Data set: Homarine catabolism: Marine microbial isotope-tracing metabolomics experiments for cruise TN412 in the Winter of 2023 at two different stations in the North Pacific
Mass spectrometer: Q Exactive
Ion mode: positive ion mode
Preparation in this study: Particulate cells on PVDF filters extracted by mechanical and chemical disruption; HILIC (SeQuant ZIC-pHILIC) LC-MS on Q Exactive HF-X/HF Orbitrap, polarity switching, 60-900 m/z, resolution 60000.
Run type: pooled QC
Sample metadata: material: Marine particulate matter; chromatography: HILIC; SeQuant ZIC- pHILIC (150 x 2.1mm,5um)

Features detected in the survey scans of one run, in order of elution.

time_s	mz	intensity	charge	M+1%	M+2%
101	149.060	4.6e4	-	-	-
101	159.117	3.7e4	-	-	-
101	127.112	3.6e4	-	-	-
101	109.065	3.5e4	-	-	-
102	147.081	5.4e4	-	-	-
102	129.335	4.6e4	-	-	-
102	202.922	4.6e4	-	-	-
102	155.107	4.4e4	-	-	-
102	135.081	4.3e4	-	-	-
102	297.922	4.2e4	-	-	-
102	116.071	4.1e4	-	-	-
102	433.284	4.0e4	-	-	-
102	226.905	3.8e4	-	-	-
103	183.102	5.2e4	-	-	-
103	194.154	4.2e4	-	-	-
103	261.149	4.2e4	-	-	-
104	73.066	1.0e5	-	-	-
105	99.092	2.3e5	-	-	-
105	328.197	1.4e5	-	-	-
105	326.197	1.0e5	-	-	-
105	336.202	6.9e4	-	-	-
105	370.259	6.1e4	-	-	-
105	112.175	6.0e4	-	-	-
105	112.421	4.7e4	-	-	-
105	247.246	4.6e4	-	-	-
105	267.123	4.6e4	-	-	-
105	484.899	4.1e4	-	-	-
105	333.152	4.1e4	-	-	-
106	321.155	9.2e4	-	-	-
106	312.181	8.0e4	-	-	-
106	308.170	7.3e4	-	-	-
106	281.139	5.6e4	-	-	-
106	342.264	5.0e4	-	-	-
106	330.228	4.1e4	-	-	-
106	246.170	4.0e4	-	-	-
106	77.039	3.9e4	-	-	-
106	199.170	3.8e4	-	-	-
106	527.885	3.5e4	-	-	-
106	117.091	3.3e4	-	-	-
106	112.025	3.1e4	-	-	-
106	372.260	3.0e4	-	-	-
107	388.254	2.3e5	-	-	-
107	432.281	2.0e5	-	-	-
107	156.138	1.2e5	-	-	-
107	121.065	1.2e5	-	-	-
107	184.170	8.5e4	-	-	-
107	279.159	8.2e4	-	-	-
107	238.201	5.8e4	-	-	-
107	210.170	3.8e4	-	-	-
107	292.908	3.5e4	-	-	-
107	227.206	3.4e4	-	-	-
108	93.070	1.9e5	-	-	-
108	193.144	1.2e5	-	-	-
108	291.272	1.1e5	-	-	-
108	215.126	1.1e5	-	-	-
108	367.216	9.3e4	-	-	-
108	345.232	6.3e4	-	-	-
108	811.803	5.7e4	-	-	-
108	313.126	5.5e4	-	-	-
108	422.239	5.4e4	-	-	-
108	335.978	5.3e4	-	-	-
108	106.972	5.1e4	-	-	-
108	144.138	4.2e4	-	-	-
108	142.123	4.0e4	-	-	-
108	112.200	3.8e4	-	-	-
109	643.839	4.6e4	-	-	-
109	382.130	3.7e4	-	-	-
109	190.032	3.0e4	-	-	-
109	473.198	1.8e5	-	-	-
109	135.102	1.4e5	-	-	-
109	212.074	5.2e4	-	-	-
109	228.196	5.2e4	-	-	-
109	389.257	4.7e4	-	-	-
109	369.135	4.7e4	-	-	-
109	270.170	4.4e4	-	-	-
109	285.200	4.1e4	-	-	-
109	169.122	3.7e4	-	-	-
110	218.212	3.5e5	1	14	-
110	289.126	2.3e5	-	-	-
110	312.202	2.3e5	-	-	-
110	117.055	1.2e5	-	-	-
110	171.138	1.0e5	-	-	-
110	195.123	9.4e4	-	-	-
110	314.197	8.5e4	-	-	-
110	60.045	7.1e4	-	-	-
110	279.171	6.0e4	-	-	-
110	291.121	5.7e4	-	-	-
110	257.153	5.5e4	-	-	-
110	297.913	4.2e4	-	-	-
110	564.359	3.3e4	-	-	-
112	215.176	4.9e4	-	-	-
112	389.194	4.2e4	-	-	-
112	215.077	4.1e4	-	-	-
112	177.055	3.2e4	-	-	-
112	210.059	3.9e4	-	-	-
113	245.186	1.2e5	-	-	-
113	103.087	1.1e5	-	-	-
113	267.168	3.6e4	-	-	-
114	283.175	1.8e5	1	20	-
114	327.201	6.6e4	-	-	-
114	328.233	6.4e4	-	-	-
114	262.238	5.0e4	-	-	-
114	248.222	3.9e4	-	-	-
114	415.211	3.1e4	-	-	-
115	305.158	5.6e4	-	-	-
115	154.086	5.2e4	-	-	-
116	271.238	6.8e4	-	-	-
116	167.107	6.7e4	-	-	-
116	143.107	5.1e4	-	-	-
117	266.173	1.1e5	-	-	-
117	125.096	3.7e4	-	-	-
117	126.092	3.7e4	-	-	-
117	128.574	3.6e4	-	-	-
117	223.118	3.4e4	-	-	-
117	277.105	3.3e4	-	-	-
117	410.253	3.1e4	-	-	-
118	289.249	2.9e5	1	19	-
118	252.991	6.0e4	-	-	-
118	292.983	5.5e4	-	-	-
118	156.102	3.1e4	-	-	-
119	343.296	3.9e4	-	-	-
119	348.202	3.9e4	-	-	-
119	139.112	3.6e4	-	-	-
119	566.428	3.1e4	-	-	-
120	453.344	2.1e5	-	-	-
120	261.131	1.3e5	-	-	-
120	180.102	1.0e5	-	-	-
120	128.107	8.2e4	-	-	-
120	304.248	6.5e4	-	-	-
121	256.176	2.5e5	-	-	-
121	246.207	2.2e5	-	-	-
121	108.081	4.0e4	-	-	-
121	97.089	3.9e4	-	-	-
122	284.207	8.0e4	-	-	-
122	685.831	4.3e4	-	-	-
122	117.102	4.2e4	-	-	-
122	369.135	4.0e4	-	-	-
123	106.066	4.2e4	-	-	-
123	85.077	3.2e5	-	-	-
123	103.087	1.4e5	-	-	-
123	179.066	9.1e4	-	-	-
123	174.149	4.0e4	-	-	-
123	178.086	3.5e4	-	-	-
124	101.071	3.4e5	-	-	-
124	87.056	1.6e5	-	-	-
124	140.082	1.1e5	-	-	-
124	180.160	1.1e5	-	-	-
124	89.072	6.2e4	-	-	-
124	454.347	6.1e4	-	-	-
124	115.087	5.7e4	-	-	-
124	185.092	5.1e4	-	-	-
124	120.972	4.2e4	-	-	-
124	111.067	4.0e4	-	-	-
124	114.066	3.9e4	-	-	-
124	247.210	3.8e4	-	-	-
124	263.143	3.8e4	-	-	-
124	97.040	3.3e4	-	-	-
124	159.149	3.3e4	-	-	-
125	152.128	2.9e5	-	-	-
125	135.102	2.7e5	-	-	-
125	117.091	1.3e5	-	-	-
125	124.076	6.1e4	-	-	-
126	474.201	3.4e4	-	-	-
127	266.160	1.7e5	-	-	-
128	130.087	2.0e5	-	-	-
128	231.171	1.1e5	-	-	-
128	174.113	1.1e5	-	-	-
128	239.087	8.0e4	-	-	-
128	107.071	6.7e4	-	-	-
128	215.164	4.3e4	-	-	-
128	176.128	4.0e4	-	-	-
129	230.175	6.1e4	-	-	-
129	391.209	3.6e4	-	-	-
129	297.041	3.3e4	-	-	-
130	102.092	2.2e5	-	-	-
130	151.097	1.6e5	-	-	-
130	138.091	1.4e5	-	-	-
130	282.155	5.1e4	-	-	-
130	246.170	3.8e4	-	-	-
130	153.139	3.0e4	-	-	-
131	110.072	2.6e5	-	-	-
131	103.087	2.4e5	-	-	-
131	87.056	2.3e5	-	-	-
131	122.072	2.2e5	-	-	-
131	89.072	1.7e5	-	-	-
131	136.087	1.3e5	-	-	-
131	166.098	1.2e5	-	-	-
131	128.082	1.2e5	-	-	-
131	117.066	1.2e5	-	-	-
131	127.087	1.2e5	-	-	-
131	165.114	1.1e5	-	-	-
131	138.066	7.9e4	-	-	-
131	152.082	6.3e4	-	-	-
131	84.081	4.6e4	-	-	-
132	80.949	5.8e4	-	-	-
132	112.421	5.0e4	-	-	-
132	300.165	4.6e4	-	-	-
132	329.098	3.9e4	-	-	-
132	243.685	3.5e4	-	-	-
132	484.898	3.1e4	-	-	-
133	330.191	1.2e5	-	-	-
133	181.026	7.2e4	-	-	-
133	204.187	6.5e4	-	-	-
133	396.275	6.4e4	-	-	-
133	126.092	3.7e4	-	-	-
133	67.042	3.5e4	-	-	-
133	183.102	3.5e4	-	-	-
133	101.035	3.2e4	-	-	-
133	405.200	3.1e4	-	-	-
133	102.092	3.0e5	-	-	-
133	233.150	2.8e5	-	-	-
133	307.116	2.0e5	1	18	-
133	340.259	1.4e5	-	-	-
133	285.133	6.1e4	-	-	-
133	352.197	5.4e4	-	-	-
133	351.217	5.3e4	-	-	-
133	105.045	4.7e4	-	-	-
133	112.025	3.2e4	-	-	-
134	425.860	4.4e4	-	-	-
134	306.264	3.8e4	-	-	-
135	356.192	2.3e5	-	-	-
135	228.171	6.0e4	-	-	-
135	329.121	4.4e4	-	-	-
135	324.166	4.3e4	-	-	-
136	110.060	2.8e5	-	-	-
136	116.071	6.8e4	-	-	-
136	144.102	5.0e4	-	-	-
136	142.123	4.5e4	-	-	-
136	315.301	4.1e4	-	-	-
136	188.128	3.9e4	-	-	-
136	156.102	3.4e4	-	-	-
136	122.097	3.4e4	-	-	-
136	234.153	3.3e4	-	-	-
137	89.060	2.5e5	-	-	-
137	196.155	2.2e5	-	-	-
137	229.107	1.9e5	-	-	-
137	292.176	1.3e5	-	-	-
137	237.124	1.1e5	-	-	-
137	478.317	9.5e4	-	-	-
137	342.176	8.3e4	-	-	-
137	211.097	8.1e4	-	-	-
137	198.149	7.6e4	-	-	-
137	269.100	7.3e4	-	-	-
137	132.066	6.5e4	-	-	-
137	295.165	6.5e4	-	-	-
137	264.144	6.1e4	-	-	-
137	203.178	5.4e4	-	-	-
137	169.086	5.4e4	-	-	-
137	112.421	4.4e4	-	-	-
137	217.155	4.3e4	-	-	-
137	230.140	4.0e4	-	-	-
137	139.075	3.9e4	-	-	-
137	201.113	3.2e4	-	-	-
138	312.165	1.8e5	-	-	-
138	261.121	1.7e5	-	-	-
138	178.086	1.6e5	-	-	-
138	433.259	1.2e5	1	22	-
138	450.285	1.2e5	-	-	-
138	203.139	1.0e5	-	-	-
138	455.241	9.8e4	-	-	-
138	426.197	8.4e4	-	-	-
138	82.066	7.5e4	-	-	-
138	222.124	6.2e4	-	-	-
138	186.113	6.1e4	-	-	-
138	210.113	6.0e4	-	-	-
138	112.175	5.6e4	-	-	-
138	120.081	5.5e4	-	-	-
138	204.123	5.3e4	-	-	-
138	166.087	5.1e4	-	-	-
138	193.134	4.9e4	-	-	-
138	112.051	4.6e4	-	-	-
138	97.065	4.5e4	-	-	-
138	180.102	4.3e4	-	-	-
138	232.155	4.2e4	-	-	-
138	283.103	4.2e4	-	-	-
138	105.070	4.2e4	-	-	-
138	152.071	3.9e4	-	-	-
138	167.107	3.9e4	-	-	-
138	129.031	3.7e4	-	-	-
138	170.118	3.6e4	-	-	-
138	123.081	3.6e4	-	-	-
138	160.097	3.1e4	-	-	-
139	206.139	3.3e5	1	9	-
139	280.176	3.3e5	-	-	-
139	252.144	2.8e5	-	-	-
139	257.100	2.6e5	-	-	-
139	235.118	2.3e5	-	-	-
139	142.086	2.2e5	-	-	-
139	298.150	1.7e5	-	-	-
139	174.113	1.4e5	-	-	-
139	192.123	1.2e5	-	-	-
139	186.944	1.0e5	-	-	-
139	402.212	9.8e4	-	-	-
139	111.045	6.9e4	-	-	-
139	155.070	6.4e4	-	-	-
139	149.117	5.0e4	-	-	-
139	329.280	4.9e4	-	-	-
139	228.123	4.6e4	-	-	-
139	128.071	3.9e4	-	-	-
139	292.908	3.6e4	-	-	-
139	154.086	3.5e4	-	-	-
140	212.033	1.6e5	-	-	-
140	136.062	4.8e4	-	-	-
140	120.972	4.5e4	-	-	-
140	114.128	3.3e4	-	-	-
141	225.207	1.5e5	-	-	-
141	90.092	1.2e5	-	-	-
141	164.067	7.9e4	-	-	-
141	137.082	6.2e4	-	-	-
141	154.098	5.0e4	-	-	-
141	152.047	4.1e4	-	-	-
141	314.181	3.1e4	-	-	-
142	298.097	5.6e4	-	-	-
142	215.077	5.1e4	-	-	-
142	102.034	3.3e4	-	-	-
143	99.045	1.0e5	-	-	-
143	139.018	5.4e4	-	-	-
143	95.044	3.9e4	-	-	-
143	164.921	3.1e4	-	-	-
143	125.071	1.9e5	-	-	-
143	289.126	1.8e5	-	-	-
143	97.992	5.6e4	-	-	-
143	122.007	4.6e4	-	-	-
143	384.403	3.8e4	-	-	-
144	249.133	2.0e5	1	13	-
144	166.975	1.0e5	-	-	-
144	256.059	9.3e4	-	-	-
144	312.202	8.3e4	-	-	-
144	125.038	3.5e4	-	-	-
145	62.061	7.5e4	-	-	-
146	89.108	4.3e4	-	-	-
147	86.061	1.8e5	-	-	-
148	112.062	8.4e4	-	-	-
148	212.074	7.5e4	-	-	-
148	202.922	4.5e4	-	-	-
148	758.822	3.5e4	-	-	-
148	318.028	3.5e4	-	-	-
149	257.153	3.6e4	-	-	-
150	162.929	3.2e4	-	-	-
151	112.421	4.4e4	-	-	-
151	258.054	3.8e4	-	-	-
151	124.042	3.0e4	-	-	-
152	223.097	4.7e4	-	-	-
153	217.089	3.2e4	-	-	-
154	79.022	1.7e5	-	-	-
154	164.136	3.3e4	-	-	-
154	127.112	3.0e4	-	-	-
154	260.113	6.3e4	-	-	-
154	199.181	3.3e4	-	-	-
155	125.082	3.6e5	-	-	-
155	84.056	3.5e5	-	-	-
155	103.087	3.5e5	-	-	-
155	89.071	3.4e5	-	-	-
155	128.082	3.3e5	-	-	-
155	136.087	3.2e5	-	-	-
155	75.056	2.8e5	-	-	-
155	127.087	2.6e5	-	-	-
155	117.066	2.6e5	-	-	-
155	152.082	2.4e5	-	-	-
155	166.098	2.1e5	-	-	-
155	114.066	2.1e5	-	-	-
155	149.082	1.9e5	-	-	-
155	111.092	1.8e5	-	-	-
155	81.045	1.8e5	-	-	-
155	165.114	1.6e5	-	-	-
155	138.066	1.5e5	-	-	-
155	99.092	1.5e5	-	-	-
155	109.076	1.3e5	-	-	-
155	232.120	1.3e5	-	-	-
155	100.051	1.2e5	-	-	-
155	175.097	1.2e5	-	-	-
155	108.056	9.6e4	-	-	-
155	96.056	8.6e4	-	-	-
155	195.088	8.3e4	-	-	-
155	69.045	8.3e4	-	-	-
155	100.040	6.7e4	-	-	-
155	111.067	6.2e4	-	-	-
155	72.045	5.9e4	-	-	-
155	134.071	4.9e4	-	-	-
155	157.097	4.9e4	-	-	-
155	230.140	4.3e4	-	-	-
155	141.114	4.3e4	-	-	-
155	115.076	3.7e4	-	-	-
155	173.081	3.1e4	-	-	-
155	91.042	3.1e4	-	-	-
156	210.058	4.2e4	-	-	-
156	279.159	3.8e4	-	-	-
156	82.538	3.3e4	-	-	-
156	239.149	3.2e4	-	-	-
157	236.922	4.7e4	-	-	-
158	95.050	6.7e4	-	-	-
158	109.102	3.8e4	-	-	-
158	215.164	3.2e4	-	-	-
159	77.039	4.0e4	-	-	-
159	105.074	3.3e4	-	-	-
161	112.051	5.1e4	-	-	-
161	159.113	4.0e4	-	-	-
162	159.030	4.4e4	-	-	-
165	112.051	4.8e4	-	-	-
165	112.421	4.6e4	-	-	-
